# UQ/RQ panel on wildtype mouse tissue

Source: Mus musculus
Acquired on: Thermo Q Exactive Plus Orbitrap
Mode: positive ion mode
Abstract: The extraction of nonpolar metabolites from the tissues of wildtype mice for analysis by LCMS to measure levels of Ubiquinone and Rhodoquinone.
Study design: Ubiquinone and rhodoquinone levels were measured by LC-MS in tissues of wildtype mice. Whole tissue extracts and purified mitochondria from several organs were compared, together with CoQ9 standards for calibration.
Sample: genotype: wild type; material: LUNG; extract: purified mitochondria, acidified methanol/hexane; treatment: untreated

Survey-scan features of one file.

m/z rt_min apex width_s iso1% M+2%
892.526 9.71 1.5e4 1 - -
612.719 9.72 3.7e4 2 - -
679.690 9.72 3.2e4 2 - -
649.674 9.72 2.9e4 2 65 -
614.719 9.72 2.7e4 2 - -
871.695 9.72 2.1e4 2 - -
863.512 9.72 2.1e4 4 68 -
697.650 9.72 2.0e4 2 - -
880.606 9.72 1.7e4 1 - -
698.643 9.72 1.6e4 1 - -
842.662 9.72 1.6e4 3 - -
670.656 9.72 1.6e4 1 - -
663.724 9.72 1.5e4 1 - -
759.449 9.72 1.4e4 4 - -
611.716 9.72 3.4e4 2 - -
624.736 9.72 3.4e4 2 - -
647.679 9.72 3.3e4 2 - -
679.699 9.72 3.1e4 2 - -
690.737 9.72 3.1e4 2 - -
812.627 9.72 2.9e4 1 - -
630.786 9.72 2.6e4 2 - -
657.695 9.72 2.5e4 1 - -
620.762 9.72 2.4e4 2 - -
657.985 9.72 2.1e4 2 - -
901.550 9.72 1.9e4 3 - -
605.784 9.72 1.9e4 1 - -
610.715 9.72 1.8e4 2 - -
900.560 9.72 1.7e4 2 - -
660.709 9.72 1.7e4 2 - -
618.781 9.72 1.7e4 3 - -
715.663 9.72 1.7e4 1 - -
687.738 9.72 1.6e4 2 - -
724.673 9.72 1.5e4 1 - -
743.671 9.72 1.3e4 2 74 -
663.339 9.72 1.3e4 3 - -
738.517 9.72 1.3e4 1 - -
935.552 9.72 1.2e4 1 - -
947.567 9.72 3.4e4 4 - -
689.733 9.72 3.1e4 2 - -
678.700 9.72 3.1e4 2 - -
680.693 9.72 2.9e4 2 - -
691.728 9.72 2.8e4 2 - -
692.729 9.72 2.3e4 2 - -
700.775 9.72 2.2e4 1 - -
653.690 9.72 2.0e4 1 51 68
726.670 9.72 1.9e4 1 - -
716.666 9.72 1.9e4 2 - -
872.724 9.72 1.9e4 2 - -
682.698 9.72 1.8e4 2 - -
666.668 9.72 1.8e4 2 - -
879.612 9.72 1.7e4 3 - -
850.627 9.72 1.5e4 2 - -
760.456 9.72 1.5e4 3 53 -
733.677 9.72 1.5e4 2 - -
936.554 9.72 1.5e4 1 - -
720.687 9.72 1.5e4 2 - -
889.534 9.72 1.5e4 2 - -
706.708 9.72 1.4e4 1 - -
701.752 9.72 1.4e4 1 - -
869.697 9.72 1.3e4 1 - -
664.703 9.72 1.3e4 1 - -
946.553 9.72 2.3e4 3 - -
635.767 9.72 2.2e4 1 - -
699.774 9.72 1.9e4 1 - -
615.716 9.72 1.8e4 2 - -
950.562 9.72 1.8e4 4 - -
732.425 9.72 1.7e4 4 - -
937.548 9.72 1.6e4 2 - -
727.681 9.72 1.6e4 2 - -
833.617 9.72 1.6e4 2 - -
707.707 9.72 1.4e4 1 - -
802.620 9.72 1.4e4 1 - -
953.570 9.72 1.4e4 2 - -
868.682 9.72 1.3e4 2 - -
691.739 9.73 2.7e4 1 - -
858.690 9.73 2.2e4 2 - -
681.697 9.73 2.1e4 2 - -
819.594 9.73 2.1e4 2 - -
606.793 9.73 2.0e4 2 - -
688.735 9.73 1.9e4 2 - -
604.781 9.73 1.6e4 1 - -
605.771 9.73 1.5e4 1 - -
621.420 9.73 1.4e4 1 - -
670.766 9.73 1.3e4 2 - -
617.686 9.73 1.2e4 2 - -
948.562 9.73 3.1e4 3 - -
617.789 9.73 1.8e4 1 - -
756.710 9.73 1.7e4 1 - -
805.597 9.73 1.7e4 2 - -
683.693 9.73 1.6e4 1 - -
747.571 9.73 1.4e4 1 - -
637.766 9.73 1.4e4 2 - -
629.786 9.73 1.4e4 2 - -
963.567 9.73 1.4e4 1 - -
705.712 9.73 1.4e4 2 - -
764.528 9.73 1.6e4 2 - -
603.780 9.73 1.5e4 2 - -
672.759 9.73 1.3e4 2 - -
628.790 9.73 1.3e4 1 - -
684.206 9.73 1.3e4 3 - -
965.568 9.74 1.5e4 2 - -
928.586 9.74 1.3e4 4 - -
661.711 9.74 1.3e4 1 - -
757.581 9.74 1.2e4 2 - -
727.694 9.74 1.2e4 1 - -
950.578 9.74 2.1e4 1 - -
820.596 9.74 2.0e4 4 73 -
945.495 9.74 1.4e4 1 - -
663.712 9.74 1.3e4 2 - -
927.776 9.74 2.5e4 3 - -
854.488 9.75 1.6e4 2 - -
873.495 9.75 1.5e4 1 - -
847.464 9.75 2.1e4 1 - -
871.483 9.75 1.2e4 2 60 -
845.697 9.75 3.0e4 5 - -
853.468 9.75 2.3e4 3 - -
816.681 9.75 1.9e4 2 - -
914.761 9.75 1.9e4 4 - -
834.483 9.75 1.8e4 7 - -
887.762 9.75 1.6e4 4 - -
947.559 9.75 2.8e4 2 - -
835.628 9.75 2.5e4 5 - -
751.537 9.75 2.3e4 4 - -
858.719 9.75 2.3e4 1 - -
793.564 9.75 2.3e4 5 - -
952.765 9.75 2.2e4 2 - -
852.452 9.75 1.9e4 2 - -
874.719 9.75 1.4e4 1 - -
807.576 9.76 3.4e4 5 - -
763.605 9.76 3.2e4 7 - -
847.634 9.76 1.4e4 3 - -
870.703 9.76 3.9e4 6 62 -
809.597 9.76 2.8e4 7 - -
781.566 9.76 2.1e4 3 - -
738.494 9.76 2.0e4 1 - -
726.536 9.76 2.0e4 6 38 -
943.487 9.76 1.7e4 6 - -
851.455 9.76 1.6e4 1 - -
884.743 9.76 1.5e4 4 - -
893.460 9.76 2.1e4 2 - -
814.675 9.76 2.0e4 3 - -
875.500 9.76 1.9e4 5 - -
826.467 9.76 1.5e4 3 - -
941.788 9.76 1.3e4 4 - -
952.777 9.76 2.3e4 4 - -
890.653 9.76 2.3e4 1 - -
874.708 9.76 1.7e4 2 - -
760.471 9.76 1.3e4 2 - -
701.521 9.76 1.3e4 1 - -
785.587 9.77 2.9e4 9 - -
749.534 9.77 1.6e4 1 - -
746.572 9.77 4.1e4 8 44 -
730.560 9.77 3.2e4 9 40 -
846.629 9.77 3.1e4 5 - -
707.543 9.77 2.9e4 10 - -
704.544 9.77 2.5e4 6 - -
651.533 9.77 2.2e4 7 50 -
827.459 9.77 1.9e4 6 - -
945.472 9.77 1.6e4 1 - -
902.755 9.77 3.6e4 5 - -
766.545 9.77 2.2e4 4 - -
738.506 9.77 2.0e4 5 - -
858.706 9.77 1.8e4 2 - -
839.570 9.77 1.7e4 1 - -
819.599 9.77 2.1e4 15 - -
893.470 9.77 1.8e4 2 - -
858.506 9.77 1.3e4 7 61 -
892.653 9.77 1.3e4 25 89 -
718.542 9.78 3.2e4 8 53 -
748.525 9.78 2.2e4 3 - -
623.503 9.78 1.9e4 6 55 -
888.565 9.78 1.7e4 2 - -
840.572 9.78 3.6e4 3 - -
891.637 9.78 1.4e4 11 - -
852.470 9.79 2.1e4 2 - -
675.499 9.79 1.8e4 8 - -
629.549 9.79 2.8e4 15 - -
814.700 9.79 2.5e4 6 - -
874.486 9.79 1.3e4 5 - -
749.527 9.79 1.8e4 11 - -
887.561 9.79 3.2e4 5 - -
840.574 9.79 3.1e4 38 - -
813.556 9.79 3.1e4 5 - -
814.543 9.79 2.5e4 17 - -
747.583 9.79 1.6e4 4 - -
813.691 9.80 4.0e4 4 - -
766.556 9.80 2.0e4 1 - -
845.470 9.80 1.3e4 7 - -
737.580 9.80 1.6e4 12 - -
692.522 9.80 2.4e4 16 - -
888.584 9.80 1.9e4 4 - -
722.507 9.80 1.6e4 4 - -
890.638 9.81 2.2e4 13 - -
826.456 9.81 2.1e4 5 - -
616.190 9.81 1.5e4 2 - -
851.473 9.81 1.7e4 5 - -
852.480 9.81 1.5e4 5 - -
841.584 9.81 1.5e4 2 - -
844.466 9.81 1.3e4 3 - -
942.488 9.81 1.3e4 3 - -
